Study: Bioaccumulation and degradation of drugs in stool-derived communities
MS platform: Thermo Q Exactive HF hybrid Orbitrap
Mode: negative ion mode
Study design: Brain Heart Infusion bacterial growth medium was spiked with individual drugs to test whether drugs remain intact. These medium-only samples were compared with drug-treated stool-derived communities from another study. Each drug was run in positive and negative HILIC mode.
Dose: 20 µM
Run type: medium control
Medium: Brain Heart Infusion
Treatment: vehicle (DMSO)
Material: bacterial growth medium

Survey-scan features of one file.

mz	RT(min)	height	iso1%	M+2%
620.218	3.03	1.5e5	-	-
402.200	3.04	9.4e5	19	-
259.141	3.04	9.1e5	10	6
333.060	3.04	8.4e5	11	-
190.969	3.04	7.4e5	-	-
288.132	3.04	5.1e5	10	-
395.242	3.04	3.8e5	27	-
589.280	3.04	2.7e5	52	-
184.001	3.04	2.7e5	-	-
333.178	3.04	1.7e5	-	-
405.127	3.04	1.7e5	-	-
854.778	3.04	1.4e5	-	-
569.684	3.04	1.4e5	-	-
352.108	3.04	1.4e5	-	-
533.106	3.04	1.4e5	-	-
621.202	3.04	5.4e5	30	-
515.320	3.04	4.2e5	32	-
361.173	3.04	3.8e5	17	-
360.189	3.04	2.3e5	-	-
304.034	3.04	1.3e5	-	-
307.151	3.05	1.4e6	13	3
578.689	3.05	5.1e5	45	-
549.181	3.05	5.0e5	24	-
388.184	3.05	2.8e5	-	-
389.168	3.05	2.7e5	-	-
564.180	3.05	2.1e5	-	-
606.075	3.05	1.9e5	-	-
492.159	3.05	1.8e5	27	-
116.071	3.06	1.2e6	-	-
191.067	3.06	6.7e5	-	-
347.158	3.06	5.3e5	17	-
324.037	3.06	3.3e5	23	-
375.152	3.06	2.1e5	-	-
338.067	3.06	1.8e5	-	-
458.078	3.06	1.4e5	64	-
113.936	3.06	8.5e5	-	-
344.040	3.06	3.0e5	-	-
79.956	3.07	2.0e5	-	-
291.794	3.07	1.9e5	-	-
195.859	3.07	1.9e5	-	-
158.978	3.08	1.2e6	11	14
210.904	3.08	1.2e6	-	-
196.923	3.08	1.1e6	-	-
282.157	3.08	7.0e5	12	-
118.050	3.08	6.5e5	8	-
288.987	3.08	4.3e5	-	-
97.959	3.08	4.1e5	-	-
196.885	3.08	2.8e5	-	-
196.931	3.08	1.9e5	-	-
421.076	3.08	4.4e5	16	-
356.990	3.08	2.7e5	-	-
216.909	3.08	2.5e5	-	-
344.230	3.08	1.5e5	-	-
259.023	3.09	5.4e5	11	-
350.103	3.10	5.2e5	16	-
273.194	3.10	4.2e5	17	-
301.200	3.10	3.2e5	13	-
458.031	3.10	1.3e5	-	-
618.673	3.11	3.1e5	54	-
457.538	3.11	2.7e5	-	-
489.055	3.11	1.5e5	34	-
530.295	3.12	1.9e5	24	-
96.969	3.13	1.4e6	-	-
191.066	3.13	5.8e5	-	-
477.542	3.13	3.1e5	33	-
457.047	3.13	1.5e5	-	-
477.050	3.14	3.4e5	18	-
497.053	3.15	2.0e5	32	-
191.069	3.15	6.4e5	-	-
96.969	3.16	1.4e6	-	-
118.050	3.16	6.1e5	-	-
191.027	3.16	3.2e5	-	-
190.972	3.17	7.1e5	-	-
87.008	3.17	3.3e5	-	-
146.938	3.17	6.4e5	-	-
191.030	3.17	3.0e5	-	-
173.104	3.17	1.7e5	-	-
116.071	3.18	1.3e6	-	-
96.959	3.18	5.8e5	-	-
111.008	3.18	1.4e6	-	-
191.069	3.19	6.7e5	-	-
78.958	3.19	1.5e5	-	-
89.024	3.20	5.0e5	-	-
191.066	3.21	5.3e5	-	-
146.938	3.21	6.9e5	3	-
116.928	3.22	1.0e6	-	-
190.973	3.22	5.5e5	-	-
104.034	3.22	3.1e5	-	-
232.931	3.22	1.5e5	20	-
187.941	3.22	2.5e5	-	-
111.008	3.24	9.8e5	-	-
191.011	3.24	1.9e5	-	-
68.995	3.25	7.3e5	-	-
231.932	3.26	1.3e6	-	-
87.008	3.27	2.8e5	-	-
190.972	3.28	4.2e5	-	-
112.962	3.28	1.6e5	-	-
118.050	3.29	5.6e5	-	-
96.969	3.30	1.3e6	-	-
191.067	3.30	3.3e5	-	-
174.956	3.30	1.5e6	4	-
116.928	3.31	1.2e6	-	-
242.944	3.32	1.3e5	-	-
61.987	3.32	6.4e5	-	-
293.049	3.32	1.5e5	-	-
89.024	3.33	5.4e5	-	-
180.973	3.36	3.4e5	-	-
289.937	3.36	2.0e5	-	-
115.920	3.37	4.5e5	-	-
111.008	3.38	5.4e5	-	-
99.925	3.38	1.6e5	-	-
191.069	3.39	2.3e5	-	-
112.964	3.39	1.4e5	-	-
100.933	3.43	6.3e5	-	-
61.987	3.43	6.8e5	-	-
96.969	3.45	1.2e6	-	-
68.995	3.45	9.6e5	-	-
113.007	3.45	2.0e5	-	-
273.943	3.46	1.9e5	-	-
100.933	3.46	9.0e5	-	-
118.050	3.46	5.0e5	-	-
190.969	3.48	1.9e5	-	-
290.945	3.48	1.4e5	-	-
115.920	3.50	1.3e6	-	-
111.008	3.50	3.4e5	-	-
112.964	3.51	1.8e5	-	-
100.933	3.52	1.5e6	-	-
173.926	3.52	4.9e5	-	-
171.910	3.52	3.8e5	-	-
144.923	3.53	9.5e5	-	-
118.050	3.53	4.9e5	-	-
104.034	3.53	2.1e5	-	-
134.894	3.55	4.8e5	-	-
99.925	3.55	3.5e5	-	-
96.969	3.56	1.2e6	-	-
196.894	3.56	3.2e5	-	-
144.923	3.57	1.1e6	-	-
111.008	3.58	2.5e5	-	-
191.066	3.59	1.3e5	-	-
117.928	3.59	3.9e5	-	-
144.923	3.61	1.1e6	-	-
134.894	3.61	6.3e5	-	-
299.919	3.61	2.4e5	-	-
116.920	3.62	2.0e5	-	-
114.933	3.64	1.8e5	-	-
96.969	3.65	1.0e6	-	-
100.933	3.65	1.5e6	-	-
118.050	3.65	5.3e5	-	-
88.040	3.67	3.2e5	-	-
100.933	3.70	1.3e6	-	-
116.071	3.70	1.2e6	-	-
96.969	3.70	1.0e6	-	-
61.987	3.70	9.0e5	-	-
197.963	3.70	5.5e5	-	-
118.050	3.70	4.8e5	-	-
104.034	3.70	2.4e5	-	-
68.995	3.71	6.9e5	-	-
164.956	3.71	3.1e5	-	-
100.933	3.72	1.2e6	-	-
96.969	3.72	1.0e6	-	-
146.965	3.72	7.1e5	-	-
111.008	3.73	1.9e5	-	-
113.006	3.76	1.7e5	-	-
100.933	3.78	1.5e6	-	-
118.050	3.78	5.1e5	-	-
88.040	3.78	2.8e5	-	-
102.956	3.78	1.4e5	-	-
113.007	3.79	1.7e5	-	-
144.923	3.79	8.6e5	-	-
